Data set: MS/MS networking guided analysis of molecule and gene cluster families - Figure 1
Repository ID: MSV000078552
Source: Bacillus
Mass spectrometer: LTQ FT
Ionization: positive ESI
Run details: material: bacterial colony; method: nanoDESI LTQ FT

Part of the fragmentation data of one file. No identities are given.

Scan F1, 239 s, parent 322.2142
192.0710 <24>, 231.0412 <20>, 237.0499 <25>, 248.1051 <21>, 250.1252 <21>, 261.1511 <18>, 262.1146 <19>, 303.1459 <100>, 304.2144 <89>, 305.2719 <23>.

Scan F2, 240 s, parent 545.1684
261.9877 <32>, 364.1451 <33>, 397.0348 <38>, 399.2083 <34>, 400.0836 <38>, 460.0186 <71>, 460.9762 <63>, 526.2432 <66>, 527.3002 <100>, 528.3064 <44>.

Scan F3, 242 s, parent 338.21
174.9875 <36>, 208.1467 <32>, 223.0787 <16>, 262.1445 <17>, 264.1808 <13>, 277.1146 <13>, 303.3724 <61>, 319.1009 <100>, 320.1634 <61>, 321.2285 <92>.

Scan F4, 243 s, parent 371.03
166.9949 <19>, 193.0278 <25>, 208.1695 <36>, 223.1143 <16>, 224.1407 <15>, 254.2090 <100>, 280.2610 <12>, 352.1300 <51>, 353.0729 <28>, 354.1781 <19>.

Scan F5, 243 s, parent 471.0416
261.8724 <50>, 264.0247 <44>, 323.0304 <19>, 324.1063 <21>, 363.9565 <21>, 386.0034 <30>, 425.4429 <18>, 452.2036 <100>, 453.2283 <85>, 454.1815 <29>.

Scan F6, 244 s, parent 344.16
196.9059 <100>, 213.1919 <13>, 246.1164 <23>, 254.2383 <15>, 283.2791 <32>, 284.1856 <49>, 301.1580 <13>, 325.1455 <80>, 326.2068 <97>, 327.2527 <29>.

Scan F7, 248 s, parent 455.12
246.0508 <8>, 261.9227 <10>, 265.1532 <14>, 266.0674 <10>, 267.1325 <9>, 307.0001 <23>, 308.1277 <100>, 436.3342 <20>, 437.1603 <40>, 438.1840 <9>.

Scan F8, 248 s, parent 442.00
140.1713 <6>, 156.1682 <30>, 244.1784 <6>, 262.0164 <100>, 294.1701 <7>, 295.1723 <7>, 398.1764 <5>, 423.2029 <25>, 424.2322 <77>, 425.2150 <7>.

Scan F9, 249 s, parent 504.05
296.0515 <12>, 305.1116 <13>, 320.2095 <9>, 375.1738 <10>, 381.8919 <9>, 419.0956 <15>, 459.2551 <15>, 485.1678 <61>, 486.2114 <100>, 487.1506 <10>.

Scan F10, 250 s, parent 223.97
95.0418 <5>, 156.1605 <3>, 177.0799 <15>, 178.0507 <2>, 179.0000 <1>, 180.0679 <1>, 194.1206 <2>, 205.9841 <100>, 207.0259 <21>, 215.1431 <2>.

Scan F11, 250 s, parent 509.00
345.8736 <49>, 347.1469 <40>, 360.9727 <32>, 417.8630 <31>, 427.3280 <17>, 448.0344 <18>, 464.3337 <19>, 490.2176 <100>, 491.1894 <60>, 492.3115 <18>.

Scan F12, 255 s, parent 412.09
232.1165 <9>, 246.1541 <13>, 264.0076 <100>, 265.0982 <99>, 283.1767 <6>, 294.2191 <8>, 352.2065 <27>, 393.1444 <19>, 394.1471 <18>, 395.1176 <9>.

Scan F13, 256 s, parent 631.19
384.0603 <100>, 483.1167 <20>, 484.1040 <19>, 529.9819 <20>, 531.0382 <39>, 546.0204 <17>, 586.2673 <23>, 612.1545 <64>, 613.1418 <83>, 614.1680 <22>.

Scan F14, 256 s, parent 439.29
140.1704 <33>, 249.0784 <32>, 264.0490 <44>, 265.1321 <38>, 277.1250 <31>, 291.0867 <49>, 292.1083 <58>, 420.1978 <71>, 421.1719 <100>, 422.1651 <43>.

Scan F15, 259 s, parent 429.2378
223.0712 <34>, 246.0145 <32>, 248.0311 <39>, 249.1189 <18>, 262.0064 <47>, 348.3114 <18>, 384.0357 <45>, 410.1970 <50>, 411.1911 <100>, 412.1355 <45>.

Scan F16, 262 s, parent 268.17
207.1331 <13>, 209.1322 <12>, 221.2066 <12>, 222.2078 <11>, 223.0826 <26>, 225.1449 <27>, 232.2270 <13>, 249.1263 <93>, 250.1117 <100>, 251.1233 <32>.

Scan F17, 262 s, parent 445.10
237.0024 <27>, 245.8886 <41>, 261.9624 <69>, 264.1502 <30>, 345.9337 <49>, 360.1089 <28>, 363.3657 <36>, 401.0918 <31>, 426.2026 <100>, 427.1965 <73>.

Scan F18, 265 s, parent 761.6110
554.2065 <22>, 555.1744 <30>, 575.1472 <22>, 576.1119 <23>, 577.0012 <31>, 676.8077 <24>, 742.4421 <37>, 743.0906 <58>, 743.9229 <100>, 744.8523 <64>.

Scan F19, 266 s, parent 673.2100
486.9510 <75>, 510.4076 <29>, 544.3090 <19>, 572.0514 <33>, 573.1575 <23>, 575.0271 <22>, 628.2231 <34>, 654.3321 <100>, 655.2791 <70>, 656.1454 <41>.

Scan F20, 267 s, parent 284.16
140.1024 <19>, 193.0973 <27>, 212.1391 <20>, 225.2302 <17>, 240.1882 <17>, 248.1542 <16>, 257.3070 <18>, 265.1024 <100>, 266.1943 <76>, 267.1811 <45>.

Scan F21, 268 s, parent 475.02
193.0593 <100>, 239.0217 <61>, 262.0836 <20>, 263.9698 <14>, 265.0969 <20>, 267.1610 <14>, 321.0920 <34>, 456.2490 <32>, 457.1799 <31>, 458.0916 <43>.

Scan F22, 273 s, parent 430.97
207.0611 <11>, 224.1133 <23>, 246.1302 <89>, 262.0057 <32>, 302.1123 <11>, 345.9706 <16>, 384.0238 <11>, 412.2660 <13>, 413.2365 <26>, 414.0035 <100>.

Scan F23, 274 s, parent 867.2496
543.2133 <21>, 687.2600 <19>, 705.2924 <47>, 706.2845 <30>, 707.3613 <16>, 807.3944 <100>, 808.3462 <47>, 809.3564 <34>, 850.2113 <21>, 851.1718 <24>.

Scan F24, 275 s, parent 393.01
213.0377 <4>, 246.0090 <100>, 262.1204 <3>, 264.0518 <8>, 265.1223 <5>, 333.1591 <4>, 350.2857 <3>, 374.0883 <9>, 375.0790 <20>, 376.0684 <12>.

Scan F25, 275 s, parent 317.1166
144.0726 <11>, 145.1605 <5>, 217.2184 <2>, 249.0931 <4>, 273.2561 <2>, 274.1634 <16>, 281.1270 <2>, 298.1830 <7>, 299.1567 <100>, 300.2628 <35>.

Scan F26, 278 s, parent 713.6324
529.1202 <26>, 568.0805 <22>, 597.0575 <24>, 631.1223 <23>, 670.2345 <31>, 671.3396 <23>, 696.2698 <100>, 697.1796 <86>, 698.1970 <39>, 698.9673 <32>.

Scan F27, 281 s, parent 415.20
207.1422 <12>, 224.0801 <12>, 230.0174 <10>, 245.9808 <29>, 266.9828 <9>, 286.0350 <14>, 329.8802 <16>, 396.2102 <16>, 397.1487 <30>, 398.0297 <100>.

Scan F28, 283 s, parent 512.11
230.8905 <27>, 261.9420 <21>, 364.1420 <26>, 383.2105 <28>, 384.2020 <22>, 467.3194 <22>, 479.0757 <38>, 493.1965 <100>, 494.1910 <64>, 496.0698 <35>.

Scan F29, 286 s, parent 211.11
150.1313 <100>, 151.1495 <5>, 165.1876 <1>, 166.1381 <8>, 167.1591 <2>, 169.2069 <1>, 170.0580 <2>, 192.0567 <2>, 193.0389 <15>, 194.1356 <18>.

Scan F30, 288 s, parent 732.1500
367.3278 <21>, 509.2000 <20>, 569.2424 <20>, 583.9448 <22>, 671.4268 <36>, 687.1897 <24>, 688.3654 <24>, 713.0930 <100>, 714.2289 <92>, 715.1320 <51>.
